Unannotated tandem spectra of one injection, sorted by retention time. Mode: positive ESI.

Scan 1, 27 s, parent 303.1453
strong (>30%): 110.071
medium (5-30%): 93.046 129.105 138.065 140.081 169.037
weak (<5%): 83.061 141.063 143.001 152.011 156.074 170.998 189.009 207.016 212.116

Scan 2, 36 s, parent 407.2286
strong (>30%): 213.123 310.176
medium (5-30%): 98.060 116.071 126.055 167.115 195.113 214.127 311.179 407.231
weak (<5%): 70.067 127.061 388.164

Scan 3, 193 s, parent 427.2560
strong (>30%): 171.112 183.150 199.107
medium (5-30%): 70.067 86.099 116.069 172.114 184.149 200.115 211.146 229.158 312.194 326.207 427.250

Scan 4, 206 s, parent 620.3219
strong (>30%): 477.989 540.005 558.017
medium (5-30%): 141.103 156.078 169.097 255.144 393.969 413.976 415.972 455.986 475.993 481.242 487.750 536.276 536.775 541.007 584.802

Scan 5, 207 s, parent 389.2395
strong (>30%): 86.098 173.127
medium (5-30%): 69.048 99.056 117.067 127.051 132.102 138.090 144.078 145.062 155.115 188.071 201.122 212.138 240.132 245.184

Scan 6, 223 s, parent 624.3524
strong (>30%): 622.029
medium (5-30%): 540.006
weak (<5%): 393.970 477.990 558.016

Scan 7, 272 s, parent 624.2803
strong (>30%): 622.029
medium (5-30%): 540.005
weak (<5%): 393.971 475.992 477.990 558.017

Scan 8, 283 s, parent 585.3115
strong (>30%): 135.003 184.073
medium (5-30%): 86.096 104.108 129.103 157.062 185.078 319.122 369.069 403.211 439.151 457.158 498.245 509.225 527.237 558.013
weak (<5%): 227.108 527.204

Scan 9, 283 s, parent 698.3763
strong (>30%): 157.061 227.139 439.151 457.161 509.229 527.238
medium (5-30%): 158.064 184.074 194.045 203.050 249.039 319.119 368.186 369.072 377.190 414.155 440.155 528.242

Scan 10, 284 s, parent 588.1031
strong (>30%): 135.003 184.074
medium (5-30%): 86.099 104.104 129.102 141.104 157.059 199.178 200.184 387.089 403.206 457.125 457.165 498.244 527.205 558.015 586.044 586.338

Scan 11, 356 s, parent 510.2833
strong (>30%): 335.258
medium (5-30%): 109.102 129.055 157.084 180.138 198.148 304.264 336.261 351.253 352.151
weak (<5%): 107.085 119.088 121.102 135.118 147.117 161.132 229.141 261.221

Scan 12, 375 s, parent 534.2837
strong (>30%): 184.072
medium (5-30%): 105.071 117.069 125.000 129.057 131.087 185.078 243.208 359.260 361.278 375.253 479.215
weak (<5%): 98.982 104.108 119.087 121.102 145.100 147.118

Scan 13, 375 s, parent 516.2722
strong (>30%): 184.073
medium (5-30%): 104.107 125.001 185.076 335.258 377.268
weak (<5%): 86.098 93.071 95.087 105.076 119.087 129.054 131.087 133.103 135.118 149.135 213.106 258.110

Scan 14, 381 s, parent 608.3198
strong (>30%): 335.258 336.262
medium (5-30%): 95.087 158.081 176.093 184.074 220.037 247.046 337.270 425.270
weak (<5%): 86.098 125.002 146.984 294.072 471.178 549.262

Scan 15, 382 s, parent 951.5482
strong (>30%): 335.258
medium (5-30%): 336.262 476.277
weak (<5%): 337.265 477.281

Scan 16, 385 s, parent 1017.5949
strong (>30%): 184.074 518.325
medium (5-30%): 185.077 519.329
weak (<5%): 500.314 520.331

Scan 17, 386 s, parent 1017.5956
strong (>30%): 184.074 518.325
medium (5-30%): 185.077 519.328 542.325 543.328 564.307
weak (<5%): 505.234 565.308

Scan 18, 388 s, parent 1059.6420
strong (>30%): 184.073
medium (5-30%): 185.076 518.325 519.329 540.310 542.324 543.328 564.308 1059.646
weak (<5%): 481.232 505.231 516.305 541.312 544.331 565.310

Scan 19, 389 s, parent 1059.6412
strong (>30%): 184.074 516.306 518.324 540.306 542.324 564.306
medium (5-30%): 104.108 146.982 457.234 481.236 505.235 517.310 519.326 541.308 543.326 565.310 1057.627 1059.639

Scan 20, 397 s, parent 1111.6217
strong (>30%): 337.274 610.335
medium (5-30%): 184.074 220.037 238.047 274.069 338.277 339.281 361.274 544.337 556.303 566.325 611.339 634.333
weak (<5%): 482.319 507.246 557.307 574.318

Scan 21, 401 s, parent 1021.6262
strong (>30%): 184.074 544.341
medium (5-30%): 185.077 337.274 545.344
weak (<5%): 338.277 520.342 542.325 546.346

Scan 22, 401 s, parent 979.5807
strong (>30%): 337.275 361.275
medium (5-30%): 338.278 362.278 478.294 502.294 503.298
weak (<5%): 203.180 216.063 339.281 363.280 479.298

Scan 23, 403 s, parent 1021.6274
strong (>30%): 184.074 520.341
medium (5-30%): 185.077 521.345
weak (<5%): 502.331 522.347

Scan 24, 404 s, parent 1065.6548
strong (>30%): 184.074 520.341 544.341
medium (5-30%): 185.077 521.345 545.345 1063.675
weak (<5%): 522.347 542.323 546.345

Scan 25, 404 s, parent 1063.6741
strong (>30%): 184.074 520.341 544.341
medium (5-30%): 185.077 521.344 545.344 1063.675
weak (<5%): 546.347

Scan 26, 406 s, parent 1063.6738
strong (>30%): 184.074 520.341
medium (5-30%): 185.077 521.343 544.341 545.343 1063.674
weak (<5%): 542.323 566.323

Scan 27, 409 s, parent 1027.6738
strong (>30%): 184.073 508.341 520.341
medium (5-30%): 104.108 185.075 361.274 387.290 480.345 509.343 521.344 522.345 544.340 1027.676
weak (<5%): 258.111 388.293 481.350 528.308 545.342

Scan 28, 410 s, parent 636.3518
strong (>30%): 363.290
medium (5-30%): 158.081 184.073 220.037 364.293
weak (<5%): 95.085 122.061 176.092 365.298

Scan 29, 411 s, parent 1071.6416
strong (>30%): 184.074 387.290 544.340 545.344
medium (5-30%): 104.108 388.294 483.247 507.249 528.309 542.322 543.326 546.348 550.291
weak (<5%): 164.006 505.203 520.340 526.332 551.294

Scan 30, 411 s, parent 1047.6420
strong (>30%): 184.073 387.289 520.341
medium (5-30%): 388.293 521.343 522.345 528.308
weak (<5%): 104.108 185.076 502.331 518.327

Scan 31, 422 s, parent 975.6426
strong (>30%): 496.341
medium (5-30%): 104.108 184.074 497.344
weak (<5%): 478.330 498.347

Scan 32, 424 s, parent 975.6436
strong (>30%): 184.073 496.341 497.343
medium (5-30%): 104.109 339.290 522.360 523.364
weak (<5%): 185.079 363.292 478.329 498.349 544.339 545.350

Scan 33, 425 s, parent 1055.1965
strong (>30%): 184.074 522.357 544.339
medium (5-30%): 146.982 185.077 485.265 486.267 523.360 545.343 1043.705 1044.708
weak (<5%): 339.288 504.347 524.362 534.355 536.368 546.345 1045.713

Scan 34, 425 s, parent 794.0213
strong (>30%): 184.074 485.265 522.357 544.339
medium (5-30%): 146.982 185.077 339.290 486.267 523.359 545.342
weak (<5%): 340.294 546.342

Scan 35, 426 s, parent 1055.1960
strong (>30%): 184.074 522.357
medium (5-30%): 185.076 485.265 523.360 536.336 544.339 545.341
weak (<5%): 146.981 524.362 537.337 1043.704 1044.710

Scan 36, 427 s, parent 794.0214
strong (>30%): 184.074 544.338
medium (5-30%): 146.982 185.077 339.289 485.264 486.268 522.356 523.359 545.342
weak (<5%): 86.098 340.294 546.344

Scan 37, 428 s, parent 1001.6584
strong (>30%): 184.074 522.357
medium (5-30%): 185.077 523.359
weak (<5%): 482.363 504.346 520.341 524.364

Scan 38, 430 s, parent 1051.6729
strong (>30%): 184.074 522.357
medium (5-30%): 104.107 482.363 504.345 523.360 544.338
weak (<5%): 185.077 485.263 524.363 545.340 572.374

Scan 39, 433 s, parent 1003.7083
strong (>30%): 184.073 482.363 522.357 523.359
medium (5-30%): 104.109 480.345 481.348 483.365 504.342 544.335 1003.709
weak (<5%): 185.075 484.371 485.261 510.356 524.364 1001.695

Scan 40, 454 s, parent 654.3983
strong (>30%): 184.073
medium (5-30%): 137.060 185.076 211.096 341.305 358.277 477.358 478.362 652.420
weak (<5%): 125.000 153.056 180.103 212.099 245.103 342.302 392.293 463.343 479.368

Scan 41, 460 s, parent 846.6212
strong (>30%): 487.280 546.354 547.357
medium (5-30%): 104.108 184.074 488.284 544.338
weak (<5%): 146.982 485.265 548.360

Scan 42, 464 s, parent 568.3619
strong (>30%): 341.306
medium (5-30%): 184.073 342.310
weak (<5%): 146.980 310.310

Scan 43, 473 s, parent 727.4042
strong (>30%): 467.374
medium (5-30%): 127.076 184.074 267.270 341.306 465.359 468.376
weak (<5%): 81.072 185.077 201.112 342.308 395.318 469.377 545.383 547.398 669.374 671.391

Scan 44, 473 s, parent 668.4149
strong (>30%): 477.358 478.361
medium (5-30%): 137.060 184.074 341.306 479.364
weak (<5%): 138.063 180.101 267.268 487.338 491.409

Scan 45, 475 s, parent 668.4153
strong (>30%): 184.073 477.358
medium (5-30%): 137.060 146.982 185.077 341.305 478.361 479.362 487.342 611.333
weak (<5%): 86.098 124.999 239.127 245.102 488.341 613.332 634.410

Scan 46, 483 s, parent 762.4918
strong (>30%): 184.073
medium (5-30%): 185.077 283.019 503.372 505.388 762.494
weak (<5%): 341.306 395.315 481.392 482.394 504.372

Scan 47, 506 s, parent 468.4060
strong (>30%): 85.030 468.406
medium (5-30%): 140.068 184.073 294.313 307.301 321.326 322.332 343.229 409.332 465.370 466.384

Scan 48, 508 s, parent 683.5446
strong (>30%): 184.074
medium (5-30%): 146.981 185.076 379.286 495.406 496.409 499.377 501.389 503.374 545.422 623.369 624.368 625.383 627.364
weak (<5%): 155.109 380.284 628.368 629.381

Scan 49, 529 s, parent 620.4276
strong (>30%): 540.005 558.018
medium (5-30%): 109.101 155.108 184.073 229.144 307.302 331.952 339.290 392.287 393.971 395.963 413.976 415.971 455.985 475.996 477.988 541.007

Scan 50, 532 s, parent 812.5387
strong (>30%): 184.074
medium (5-30%): 185.077 626.587 627.461 628.464 629.475 630.479 750.579 751.453 753.466 754.472 809.652 810.526 812.541
weak (<5%): 146.982 751.580 752.458 810.653

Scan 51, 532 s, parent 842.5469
strong (>30%): 184.074 659.487 783.481 842.554
medium (5-30%): 146.982 541.386 555.404 657.505 660.491 661.499 665.381 724.453 725.458 738.469 781.496 784.483 785.493 840.570

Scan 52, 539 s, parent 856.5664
strong (>30%): 184.074 795.476 854.553
medium (5-30%): 146.982 246.085 669.472 670.474 671.485 672.485 673.502 707.389 793.464 794.465 796.482 797.495 799.504 853.541 856.565

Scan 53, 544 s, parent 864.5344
strong (>30%): 184.073
medium (5-30%): 185.076 341.306 491.377 679.489 803.483 804.488 805.483 862.554
weak (<5%): 479.371 505.389 678.480 680.495 681.481 683.485 806.481 807.482 809.492

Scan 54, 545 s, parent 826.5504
strong (>30%): 184.073
medium (5-30%): 146.982 185.078 557.382 641.476 643.489 644.494 645.470 649.388 681.376 767.479 768.486 769.467 824.558 826.555
weak (<5%): 525.393 740.450 765.466

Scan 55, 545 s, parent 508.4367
strong (>30%): 85.029 508.437
medium (5-30%): 144.079 144.102 184.073 505.351 506.361
weak (<5%): 83.087 104.106 366.312 505.403 506.418

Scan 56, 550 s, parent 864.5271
strong (>30%): 184.074
medium (5-30%): 185.076 341.307 439.343 491.374 492.379 679.486 803.488 862.575
weak (<5%): 146.983 342.312 395.319 479.373 505.388 681.501 805.489 807.495 861.596

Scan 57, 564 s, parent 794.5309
strong (>30%): 184.073
medium (5-30%): 146.981 185.077 611.466 613.481 737.475 737.548 794.536
weak (<5%): 125.000 186.075 591.570 612.471 614.484 735.459 736.463 738.483 738.548 792.571

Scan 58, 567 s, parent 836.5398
strong (>30%): 184.074 653.477
medium (5-30%): 146.983 185.077 651.459 652.469 654.481 655.489 775.451 776.456 777.469 778.472 779.482 834.527 836.545
weak (<5%): 341.309 657.475 776.598

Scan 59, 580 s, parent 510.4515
strong (>30%): 510.452
medium (5-30%): 85.030 144.101 184.074 451.379

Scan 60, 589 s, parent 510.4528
strong (>30%): 510.453
medium (5-30%): 85.030 144.101
weak (<5%): 83.088 85.102 135.115 163.152 167.144 184.072 241.140 256.261 283.194 311.219 325.235 339.256 349.352 353.276 451.375

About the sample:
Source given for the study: food metagenome
Instrument: maXis
Preparation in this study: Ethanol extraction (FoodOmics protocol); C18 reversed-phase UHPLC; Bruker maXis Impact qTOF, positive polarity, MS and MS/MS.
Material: beef
Method: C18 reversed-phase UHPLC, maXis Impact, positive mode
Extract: ethanol
Data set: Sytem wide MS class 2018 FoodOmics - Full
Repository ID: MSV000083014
